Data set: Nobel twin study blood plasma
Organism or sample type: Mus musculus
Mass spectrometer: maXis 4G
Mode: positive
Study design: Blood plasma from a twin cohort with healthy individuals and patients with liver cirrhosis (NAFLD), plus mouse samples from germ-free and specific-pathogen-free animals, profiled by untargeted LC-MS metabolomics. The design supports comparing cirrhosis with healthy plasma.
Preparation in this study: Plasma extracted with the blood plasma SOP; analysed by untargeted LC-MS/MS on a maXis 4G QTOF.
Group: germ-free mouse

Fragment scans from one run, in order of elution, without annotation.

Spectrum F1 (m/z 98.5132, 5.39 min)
78.000:272 87.004:999 88.006:104 96.011:475

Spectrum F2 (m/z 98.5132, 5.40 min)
77.998:105 82.999:207 86.009:109 87.005:999 96.011:350

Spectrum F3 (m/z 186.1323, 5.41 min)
75.028:64 89.042:40 97.971:36 107.052:76 111.075:40 113.968:36 114.960:70 121.948:36 127.095:120 128.953:65 139.051:36 140.958:37 143.920:43 145.107:287 146.107:64 152.073:45 153.068:38 155.062:43 161.109:45 161.929:57 163.116:999 163.940:68 164.115:76 164.977:51 172.996:38 181.127:242 182.125:37 186.129:134

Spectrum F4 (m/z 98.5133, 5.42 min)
75.028:41 78.000:425 79.019:57 86.006:55 87.005:999 88.008:104 90.947:41 96.011:470

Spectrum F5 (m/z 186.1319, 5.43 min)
75.029:129 79.008:59 79.021:42 89.039:44 93.041:76 99.060:56 102.973:40 111.050:40 111.074:38 116.962:39 123.080:52 127.095:414 128.102:42 128.954:51 138.078:48 142.968:42 143.092:60 143.918:156 145.105:280 148.096:36 149.015:48 149.972:46 161.937:52 161.972:94 162.997:47 163.116:999 181.126:156 186.130:200

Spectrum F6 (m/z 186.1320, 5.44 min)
75.028:58 84.962:48 87.043:48 89.042:69 93.037:65 98.019:31 99.064:44 109.067:54 118.944:30 121.067:32 127.096:309 129.091:43 135.085:32 145.107:289 145.856:37 145.923:36 163.116:999 163.942:52 164.059:39 164.120:190 164.984:53 165.109:42 173.090:35 181.124:230 181.951:87 182.128:63 183.995:32 186.130:140

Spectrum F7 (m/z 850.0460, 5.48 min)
133.090:112 165.945:71 174.986:57 175.990:60 178.002:67 234.122:58 245.938:118 255.089:64 261.133:77 343.307:57 350.899:53 386.213:57 391.159:88 431.956:67 479.113:83 563.970:65 577.252:70 582.909:58 619.659:53 647.926:55 658.911:54 753.373:68 767.171:68 803.049:53 808.000:999 808.995:148 828.034:54 850.047:195

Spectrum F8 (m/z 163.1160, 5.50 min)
89.005:231 92.031:172 105.033:242 105.939:252 107.023:269 107.072:322 108.078:183 114.951:145 115.960:145 116.031:97 117.074:306 119.022:247 121.031:242 127.009:145 127.101:124 137.055:714 138.985:118 140.007:199 142.080:59 143.975:226 145.053:102 147.063:177 149.066:999 160.068:269

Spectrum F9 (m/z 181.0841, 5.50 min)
79.983:132 81.071:248 89.059:219 96.972:177 97.971:277 106.072:126 113.967:293 116.002:132 123.043:809 123.081:255 128.983:129 131.972:213 137.054:132 139.922:200 139.962:406 140.956:248 141.923:164 141.961:570 155.978:129 156.984:200 157.940:161 157.977:364 158.975:122 159.970:938 163.111:145 170.063:145 175.947:226 181.086:999

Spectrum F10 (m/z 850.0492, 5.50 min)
89.062:57 155.982:51 164.953:50 166.954:50 177.116:70 212.918:53 227.930:48 240.094:53 244.930:61 246.921:81 293.073:65 335.163:61 359.948:90 378.872:55 400.962:52 451.954:52 547.784:51 571.328:52 583.975:50 656.719:48 658.031:59 675.993:71 691.927:55 694.006:57 772.752:62 808.002:999 809.005:151 850.051:131

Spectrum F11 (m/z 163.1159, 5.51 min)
81.046:120 83.091:250 111.040:226 116.971:283 117.075:216 119.088:202 121.102:183 122.050:178 123.978:207 127.042:173 127.093:327 128.051:192 133.021:178 137.055:178 139.029:91 140.029:139 140.061:754 142.840:159 145.064:168 149.066:999 151.022:221 151.059:255 163.113:168

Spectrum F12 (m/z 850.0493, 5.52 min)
175.987:121 178.121:90 207.051:80 401.856:80 448.866:80 468.387:125 487.270:95 523.945:105 559.033:80 563.968:175 568.225:90 578.488:76 605.865:105 670.709:78 675.977:90 738.910:90 746.564:76 765.051:109 765.490:78 768.380:86 787.975:97 801.220:78 807.527:90 808.001:999 809.006:127 830.775:82 831.742:93 850.043:294

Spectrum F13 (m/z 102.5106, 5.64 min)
78.907:28 79.020:608 81.998:43 83.049:34 84.961:23 87.944:31 88.024:999 88.084:28 88.103:24 91.002:100 91.028:24 92.001:112 92.085:31 97.030:971 99.025:47 100.007:103

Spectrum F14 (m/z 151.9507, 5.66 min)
77.007:125 82.927:54 90.903:148 96.054:148 99.043:193 107.961:999 109.064:139 110.976:340 111.085:143 118.096:251 118.965:161 120.940:94 125.966:76 131.957:143 132.968:130 133.066:211 133.088:148 135.023:99 137.999:125 139.072:184 140.062:184 148.078:184

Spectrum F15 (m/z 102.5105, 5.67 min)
79.019:377 81.997:23 88.025:999 92.001:25 97.029:543

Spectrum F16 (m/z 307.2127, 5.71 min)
95.086:151 125.045:166 133.993:156 137.010:601 153.002:464 171.014:630 174.007:232 182.061:175 185.013:204 187.034:185 197.976:166 198.915:189 198.958:251 199.077:170 223.116:208 224.117:194 227.861:156 229.133:218 239.114:246 240.969:189 246.858:161 249.144:170 258.896:189 267.076:170 305.129:170 305.169:199 305.196:156 307.216:999

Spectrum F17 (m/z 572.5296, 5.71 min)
114.101:127 131.009:141 133.087:220 153.101:151 226.018:175 242.114:148 254.955:124 257.108:130 258.874:189 274.903:254 276.027:172 280.846:137 280.993:161 283.938:172 287.016:144 293.123:172 328.907:127 351.912:161 401.055:137 448.966:175 463.767:127 479.125:127 484.792:141 507.939:127 526.501:999 527.009:312 543.453:137 570.982:172

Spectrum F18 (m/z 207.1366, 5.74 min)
84.962:24 98.981:36 101.061:24 111.081:27 125.987:115 126.992:31 131.001:68 137.064:31 137.099:29 138.035:46 143.998:25 147.080:40 149.010:56 150.067:25 153.962:26 155.977:20 156.974:36 162.003:36 164.985:27 165.015:36 166.977:19 167.944:29 171.099:32 175.985:26 183.951:31 184.971:20 187.852:23 207.137:999

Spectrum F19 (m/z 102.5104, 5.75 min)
79.019:565 81.996:23 82.996:31 86.993:23 88.024:999 91.004:37 92.010:28 93.026:24 97.029:437 100.008:53

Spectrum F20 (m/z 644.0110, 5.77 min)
124.086:104 131.075:114 158.129:104 166.934:95 177.115:92 181.031:99 249.113:87 298.925:104 300.143:87 310.920:90 323.847:119 329.026:90 351.881:131 409.236:87 442.485:99 455.830:97 462.790:99 473.084:116 500.228:114 517.381:99 518.236:92 536.246:199 554.247:999 555.253:196 556.243:162 559.609:102 571.238:119 644.015:560

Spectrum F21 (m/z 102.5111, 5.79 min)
79.020:717 80.931:36 88.024:999 88.052:28 89.021:29 91.998:31 97.030:514 99.956:23 100.008:84 101.005:26

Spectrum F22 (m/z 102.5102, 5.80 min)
79.019:384 79.096:27 80.019:24 81.996:22 84.048:27 88.025:999 91.001:65 97.003:30 97.030:756 98.028:59 100.007:25

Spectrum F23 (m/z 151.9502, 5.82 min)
86.943:131 97.064:115 102.949:112 107.932:75 107.960:999 109.959:87 110.011:103 110.974:34 111.085:147 112.032:109 113.964:100 125.965:103 130.998:81 133.024:162 135.071:75 137.057:106 148.082:112

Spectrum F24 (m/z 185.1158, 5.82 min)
75.029:203 95.050:143 101.950:136 109.100:139 110.982:178 118.941:132 124.070:132 125.097:214 127.097:228 138.139:139 142.960:196 143.920:132 145.107:325 146.978:132 149.020:221 151.011:146 152.964:168 160.971:232 161.951:203 163.116:999 164.985:257 173.898:132 179.985:164 180.904:161 181.125:185 181.950:228 182.070:157 185.119:518

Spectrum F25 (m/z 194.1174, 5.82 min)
105.959:80 107.961:855 108.961:154 109.104:88 109.958:166 110.069:115 112.027:88 112.993:151 116.963:173 121.965:93 131.003:88 135.047:144 138.065:349 151.952:999 152.951:161 153.951:319 157.009:122 164.987:492 165.131:80 167.956:90 168.059:97 169.964:229 170.953:80 175.111:88 182.079:110 185.023:90 189.968:83 194.121:921

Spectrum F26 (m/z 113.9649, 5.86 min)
81.998:206 83.060:34 86.061:60 87.005:57 90.950:292 91.002:472 91.984:56 92.001:160 94.002:67 95.002:67 100.007:269 100.927:41 101.007:215 104.010:31 108.960:53 110.975:45 111.986:31 112.020:50 113.965:999

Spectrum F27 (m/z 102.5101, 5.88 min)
79.019:496 88.025:999 89.024:35 92.000:46 97.030:535 100.009:21

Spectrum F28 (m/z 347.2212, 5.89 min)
81.070:124 83.087:95 86.903:92 101.060:88 107.089:115 121.056:83 131.002:133 131.085:268 135.081:81 139.887:85 159.119:99 161.028:81 163.110:97 171.077:101 173.009:83 182.950:88 193.129:142 211.102:90 221.136:106 239.144:85 256.918:90 287.123:83 295.089:162 304.921:92 329.217:263 342.860:85 343.971:115 347.225:999

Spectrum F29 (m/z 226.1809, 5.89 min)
81.069:112 82.064:179 84.958:103 94.076:114 105.071:112 105.934:112 109.069:112 111.085:151 118.946:103 120.913:100 131.003:145 133.014:100 139.982:114 141.959:229 142.956:103 143.922:198 163.154:109 168.149:109 184.953:120 184.968:126 187.136:103 188.960:181 198.181:98 204.093:151 207.028:98 207.184:100 209.146:109 226.182:999

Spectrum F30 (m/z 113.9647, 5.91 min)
81.997:371 87.992:119 90.934:70 90.948:440 91.003:999 92.001:617 94.001:113 97.966:90 97.993:98 100.009:130 100.946:284 101.011:41 103.010:188 105.945:87 108.945:142 108.961:98 111.967:98 113.965:903

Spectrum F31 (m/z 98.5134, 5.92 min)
76.030:65 78.001:73 87.006:999 88.005:95 96.009:520

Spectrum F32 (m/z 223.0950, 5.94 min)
84.961:33 127.007:40 129.967:46 141.927:60 141.960:99 154.008:40 159.970:124 160.974:45 164.986:74 165.009:37 166.878:37 166.941:36 167.021:38 173.974:34 181.957:34 182.953:355 182.994:92 183.948:36 186.005:34 193.073:44 198.962:51 200.964:40 201.010:129 206.968:44 207.145:37 209.882:39 219.022:156 223.094:999

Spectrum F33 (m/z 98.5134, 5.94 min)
77.999:199 79.001:102 82.996:58 86.009:107 86.962:70 87.005:999 87.114:93 96.011:943 97.012:76

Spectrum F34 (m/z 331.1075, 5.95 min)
149.061:175 163.087:87 164.987:161 169.124:82 182.996:253 201.007:107 201.962:66 206.947:90 216.874:68 219.023:97 222.011:71 223.014:66 234.946:68 239.059:112 239.115:78 240.052:112 247.173:75 254.895:82 257.076:228 268.027:83 275.080:999 291.964:76 293.089:93 309.018:71 310.842:71 316.348:71 329.193:78 331.106:739

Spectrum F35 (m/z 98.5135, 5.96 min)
78.000:366 79.001:106 86.006:45 86.913:116 87.004:626 87.029:99 90.104:134 95.013:171 96.011:999

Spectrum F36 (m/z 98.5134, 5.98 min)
77.999:185 82.996:243 87.004:999 88.022:105 88.955:46 89.940:75 90.947:102 96.011:668 97.010:80

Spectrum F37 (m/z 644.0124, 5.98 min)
131.002:220 151.008:157 208.035:169 211.967:174 234.959:152 245.079:157 258.100:157 271.117:157 277.034:157 278.155:245 306.826:174 313.318:207 328.853:178 355.861:178 361.936:178 383.139:169 393.072:152 398.975:186 418.676:224 442.806:165 461.826:157 476.436:157 478.992:165 484.949:169 498.955:203 533.558:190 543.867:182 644.012:999

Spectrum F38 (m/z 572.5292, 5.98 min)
115.076:163 131.000:176 148.928:167 151.012:198 164.968:163 167.982:167 169.983:189 188.077:163 189.922:255 195.956:172 202.939:189 231.057:158 247.813:163 273.116:163 344.967:180 349.423:154 395.480:246 402.868:198 406.110:207 407.399:194 417.509:167 441.968:180 457.002:180 486.132:154 519.050:163 526.506:999 527.011:330 556.056:229

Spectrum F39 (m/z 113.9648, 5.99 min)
82.996:242 84.927:53 85.065:111 90.949:227 91.003:317 92.002:580 94.020:84 95.064:72 97.971:59 100.008:409 100.943:88 101.005:145 103.010:156 103.998:35 104.137:29 108.959:98 112.032:72 112.152:70 113.964:999

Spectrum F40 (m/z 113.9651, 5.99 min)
81.997:75 82.994:69 84.919:25 86.995:26 87.991:33 90.949:262 91.002:857 91.119:28 91.946:31 92.002:268 92.999:31 93.020:47 93.954:54 95.024:33 96.001:30 99.020:35 100.009:338 100.945:97 101.004:180 102.954:30 103.011:127 104.029:84 108.940:30 108.959:104 109.016:35 112.017:31 113.965:999

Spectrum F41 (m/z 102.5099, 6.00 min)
78.928:20 79.019:546 88.025:999 88.098:21 89.027:28 91.002:48 92.002:36 95.027:20 97.030:719 97.988:39 100.009:69

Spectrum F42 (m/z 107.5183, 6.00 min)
75.011:511 84.014:168 87.004:112 89.935:65 93.021:999 93.046:62 95.011:210 98.949:106 99.033:80 105.013:115 105.030:133

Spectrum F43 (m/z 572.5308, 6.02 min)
85.102:120 97.066:123 125.063:123 146.974:130 149.012:126 164.980:139 177.113:152 189.041:117 212.130:123 243.152:142 250.910:123 251.098:177 259.104:120 321.930:149 337.837:142 340.971:171 343.037:126 352.767:120 377.205:117 403.015:117 403.215:139 451.476:120 458.318:117 479.848:149 526.501:999 526.993:215 545.991:171 548.059:171

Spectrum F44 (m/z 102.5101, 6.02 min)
79.019:530 79.073:24 81.015:24 88.025:999 91.004:113 92.001:56 97.030:673 98.014:25

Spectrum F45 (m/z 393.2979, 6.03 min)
133.969:83 140.920:85 142.974:83 149.011:180 163.070:74 177.035:78 185.162:115 208.968:91 214.949:76 221.093:76 229.853:74 249.005:72 250.148:85 252.930:72 258.881:98 271.942:100 282.902:76 296.944:87 302.931:78 314.935:89 328.828:91 332.085:74 338.024:172 341.091:70 362.433:98 368.338:98 391.178:72 393.301:999

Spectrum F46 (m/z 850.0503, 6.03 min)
133.089:48 150.941:75 175.990:175 219.117:46 227.920:60 247.932:94 248.911:51 249.900:48 317.949:58 319.933:139 393.037:46 413.380:58 435.785:46 453.904:55 480.815:56 493.665:55 494.326:66 530.769:48 534.657:55 619.028:47 642.851:52 655.989:80 675.985:129 756.700:58 808.000:999 808.997:161 838.451:63 850.051:206

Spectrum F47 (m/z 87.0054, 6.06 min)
75.009:261 76.012:511 84.016:999 87.005:340

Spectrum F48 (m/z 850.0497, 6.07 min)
93.072:81 123.082:71 151.009:75 178.950:92 227.924:107 246.941:71 263.023:81 341.088:79 358.957:92 382.769:98 436.941:79 473.292:69 495.576:96 505.492:125 535.430:71 592.869:75 597.325:77 605.820:71 677.898:94 679.451:75 682.892:77 693.827:71 694.000:125 699.788:77 736.842:73 807.997:999 809.008:169 850.040:211

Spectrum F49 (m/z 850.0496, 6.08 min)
89.062:101 125.062:106 161.032:111 183.953:214 227.925:181 233.077:108 236.959:174 242.992:91 245.941:143 248.737:126 267.993:96 269.849:199 277.916:191 297.924:141 299.914:148 312.989:116 319.933:103 365.180:96 462.000:98 531.802:111 536.988:121 563.969:141 598.907:93 600.350:111 622.038:108 757.036:111 807.992:999 809.004:367

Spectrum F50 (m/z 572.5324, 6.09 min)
89.064:120 124.082:143 131.006:353 133.092:130 151.015:137 155.988:123 160.043:146 162.992:150 163.012:120 188.001:146 243.070:123 257.041:113 294.982:210 300.764:123 301.033:123 308.091:130 333.859:123 355.790:233 408.903:117 426.861:153 465.749:150 496.837:127 509.014:137 523.176:123 526.511:999 527.001:250 527.500:127 528.491:127

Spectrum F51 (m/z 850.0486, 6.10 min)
132.990:44 133.089:58 207.925:45 225.903:45 227.930:116 228.905:53 238.953:49 245.935:47 257.959:49 264.965:49 319.026:45 328.845:45 359.939:49 379.018:53 431.951:45 472.947:60 475.135:49 577.112:49 644.333:49 644.468:60 648.573:64 657.358:51 675.978:80 742.253:45 807.999:999 809.008:93 810.006:80 850.056:182
